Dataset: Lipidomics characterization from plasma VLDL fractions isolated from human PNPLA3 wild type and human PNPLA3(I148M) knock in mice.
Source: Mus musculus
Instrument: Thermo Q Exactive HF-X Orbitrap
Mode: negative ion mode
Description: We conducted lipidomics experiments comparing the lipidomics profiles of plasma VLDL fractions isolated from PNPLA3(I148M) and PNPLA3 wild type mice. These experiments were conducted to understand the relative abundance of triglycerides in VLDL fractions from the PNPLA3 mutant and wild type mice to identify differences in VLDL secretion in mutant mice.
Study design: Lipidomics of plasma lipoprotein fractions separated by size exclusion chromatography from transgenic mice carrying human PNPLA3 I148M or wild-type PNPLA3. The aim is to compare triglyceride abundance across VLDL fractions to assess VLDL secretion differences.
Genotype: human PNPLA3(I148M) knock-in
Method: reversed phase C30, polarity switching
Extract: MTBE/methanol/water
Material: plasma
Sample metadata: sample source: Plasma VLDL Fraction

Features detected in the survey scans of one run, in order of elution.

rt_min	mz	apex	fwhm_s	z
18.47	467.9484	7.4e4	13	-
18.47	292.0909	7.2e4	20	-
18.47	610.8432	5.8e4	11	-
18.49	352.8546	1.6e5	5	-
18.49	232.9319	1.6e5	7	-
18.49	1079.8590	1.6e5	6	1
18.49	991.9027	1.1e5	9	-
18.49	640.8105	8.6e4	16	-
18.49	241.0948	7.6e4	11	-
18.50	207.9310	8.9e4	40	-
18.50	313.0468	7.9e4	11	-
18.50	411.3851	7.0e4	11	-
18.50	219.0985	6.9e4	14	-
18.51	317.9661	1.3e5	11	-
18.51	356.9014	1.2e5	11	-
18.51	1029.8708	8.7e4	9	-
18.51	344.0910	8.7e4	9	-
18.51	372.1271	8.2e4	33	-
18.51	209.9265	6.0e4	9	-
18.53	496.4830	1.0e5	39	-
18.53	315.0822	8.3e4	19	-
18.53	238.0080	7.3e4	25	-
18.54	397.3689	6.0e4	4	-
18.56	770.9614	1.2e5	68	-
18.56	540.8581	7.8e4	24	-
18.56	371.1691	5.8e4	4	-
18.57	250.9644	7.8e4	9	-
18.59	273.1208	9.6e4	21	-
18.59	524.5142	7.4e4	6	-
18.60	793.6303	1.0e5	12	-
18.60	249.1185	7.9e4	13	-
18.62	385.9395	8.3e4	42	-
18.63	329.1585	1.2e5	38	-
18.63	231.0485	8.8e4	105	-
18.63	425.4005	7.2e4	14	-
18.65	249.0096	1.6e5	11	-
18.65	541.4835	9.4e4	48	-
18.65	375.1640	8.7e4	10	-
18.65	758.9429	7.7e4	4	-
18.66	762.6025	1.0e5	27	-
18.66	472.9361	7.4e4	6	-
18.66	624.8605	7.1e4	13	-
18.66	442.8951	7.1e4	4	-
18.68	536.9295	1.4e5	56	-
18.68	229.1079	6.8e4	18	-
18.69	203.0206	9.8e4	15	-
18.69	323.0364	6.1e4	4	-
18.69	228.9052	5.5e4	12	-
18.70	582.9094	8.7e4	23	-
18.70	538.5296	6.7e4	12	-
18.70	658.8192	5.8e4	9	-
18.72	300.0817	1.1e5	25	-
18.72	772.9599	9.7e4	7	-
18.72	731.6230	8.7e4	36	-
18.72	652.8290	7.2e4	14	-
18.73	840.9462	9.2e4	17	-
18.73	428.1015	8.0e4	25	-
18.73	524.5137	8.0e4	6	-
18.73	590.8973	6.6e4	6	-
18.73	249.1159	6.2e4	6	-
18.75	244.1067	8.5e4	8	-
18.75	238.9319	7.5e4	17	-
18.75	456.8982	5.0e4	9	-
18.76	266.9104	9.4e4	62	-
18.76	342.0535	8.4e4	33	-
18.78	540.5092	8.7e4	41	-
18.78	225.8971	7.8e4	33	-
18.79	249.0233	1.5e5	109	-
18.79	510.4978	1.1e5	45	-
18.79	579.5731	1.0e5	20	-
18.79	212.9878	8.4e4	20	-
18.79	249.1202	8.0e4	9	-
18.79	568.5406	7.3e4	13	-
18.79	425.4004	6.9e4	12	-
18.79	304.9145	5.9e4	12	-
18.81	278.1111	1.1e5	17	-
18.81	467.9482	9.1e4	7	-
18.81	288.9364	8.0e4	8	-
18.81	719.5868	6.4e4	4	-
18.82	798.6080	1.0e5	14	-
18.82	292.0903	8.1e4	11	-
18.82	597.5465	6.5e4	9	-
18.84	553.5224	1.1e5	91	-
18.84	536.8642	8.7e4	45	-
18.84	246.9775	6.9e4	9	-
18.85	593.5877	7.1e4	5	-
18.85	304.1269	6.3e4	8	-
18.87	482.9576	7.3e4	14	-
18.87	374.9072	7.3e4	11	-
18.88	259.9360	7.6e4	15	-
18.88	743.5954	7.0e4	10	-
18.88	331.1129	6.6e4	10	-
18.88	508.8940	6.5e4	5	-
18.90	384.0837	8.5e4	6	-
18.90	344.0910	6.4e4	8	-
18.91	484.9551	9.5e4	33	-
18.91	285.9093	8.8e4	18	-
18.92	538.5299	8.2e4	7	-
18.92	552.9427	7.9e4	31	-
18.94	690.9559	9.1e4	75	-
18.94	427.1564	8.3e4	30	-
18.94	238.0078	7.8e4	9	-
18.94	315.0819	7.3e4	11	-
18.94	208.0495	5.9e4	11	-
18.94	588.8357	5.8e4	8	-
18.95	756.9457	1.2e5	118	-
18.95	482.4666	8.0e4	8	-
18.95	569.5152	7.8e4	8	-
18.97	224.9584	1.6e5	28	-
18.97	245.9891	1.0e5	92	-
18.97	640.5958	6.9e4	8	-
18.97	257.1252	5.9e4	11	-
18.98	356.9015	1.1e5	8	-
18.98	241.0949	9.3e4	15	-
18.98	249.2141	9.1e4	20	-
18.98	337.9064	9.1e4	10	-
18.98	244.1067	7.2e4	6	-
19.00	560.8766	8.7e4	5	-
19.00	736.5864	8.0e4	19	-
19.01	238.9319	9.4e4	28	-
19.03	414.1249	8.8e4	42	-
19.03	250.9644	8.7e4	15	-
19.03	262.9897	8.5e4	15	-
19.03	301.5245	5.6e4	5	-
19.04	399.9601	9.3e4	46	-
19.04	313.0469	8.5e4	29	-
19.04	1012.8743	6.9e4	4	-
19.04	538.5294	6.5e4	7	-
19.06	273.1205	1.1e5	4	-
19.06	208.0726	9.1e4	34	-
19.06	249.1194	8.9e4	35	-
19.06	362.9416	8.2e4	30	-
19.06	840.9466	7.9e4	6	-
19.06	315.1423	6.8e4	6	-
19.06	304.9149	5.3e4	7	-
19.07	581.5543	6.3e4	8	-
19.09	772.9584	1.1e5	24	-
19.09	346.9973	7.5e4	15	-
19.09	656.8861	6.0e4	8	-
19.09	522.9108	5.1e4	11	-
19.10	543.0276	1.1e5	9	-
19.10	455.4113	9.9e4	75	-
19.10	259.9360	7.7e4	6	-
19.10	640.8106	7.1e4	9	-
19.11	315.1035	7.8e4	6	-
19.13	245.9890	9.7e4	25	-
19.13	278.1111	8.7e4	18	-
19.13	300.0818	8.1e4	19	-
19.13	225.8971	6.6e4	3	-
19.13	386.1300	6.6e4	7	-
19.13	482.4671	6.4e4	15	-
19.13	209.9265	5.6e4	18	-
19.14	496.4828	9.4e4	24	-
19.14	218.0781	8.5e4	51	-
19.14	525.4709	7.3e4	15	-
19.14	652.8288	6.7e4	7	-
19.14	472.9360	6.6e4	11	-
19.14	262.1237	6.5e4	8	-
19.17	552.5456	6.3e4	4	-
19.17	241.0948	6.0e4	11	-
19.17	384.0841	5.4e4	11	-
19.19	331.1131	6.5e4	5	-
19.22	248.8291	1.0e5	84	-
19.22	367.9071	8.6e4	35	-
19.22	337.9064	8.2e4	37	-
19.22	315.0820	8.1e4	19	-
19.22	743.5964	8.0e4	11	-
19.23	793.6298	8.8e4	17	-
19.23	425.4008	8.5e4	46	-
19.23	273.1206	8.2e4	9	-
19.23	482.9577	8.0e4	15	-
19.23	597.5460	7.8e4	10	-
19.23	238.0079	7.5e4	11	-
19.23	207.9310	7.3e4	12	-
19.23	239.0740	5.3e4	4	-
19.25	560.8758	1.0e5	4	-
19.25	259.9359	1.0e5	17	-
19.25	352.8542	9.0e4	6	-
19.25	484.9552	8.6e4	19	-
19.26	224.9571	1.3e5	6	-
19.26	374.9068	7.4e4	9	-
19.26	1029.8709	5.6e4	4	-
19.29	719.5876	7.6e4	14	-
19.30	550.9455	8.0e4	25	-
19.30	246.1212	7.7e4	28	-
19.30	204.9702	6.6e4	10	-
19.32	247.0942	6.5e4	6	-
19.33	246.9776	8.3e4	17	-
19.33	793.6302	8.2e4	16	-
19.33	652.8289	7.5e4	7	-
19.33	264.0949	5.7e4	7	-
19.33	737.5847	5.3e4	8	-
19.35	840.9465	9.2e4	57	-
19.35	299.1483	6.7e4	5	-
19.36	249.1172	9.3e4	18	-
19.36	371.1687	8.4e4	8	-
19.36	248.8313	8.3e4	11	-
19.36	640.5965	7.4e4	9	-
19.36	250.9641	7.4e4	9	-
19.36	327.0930	6.5e4	5	-
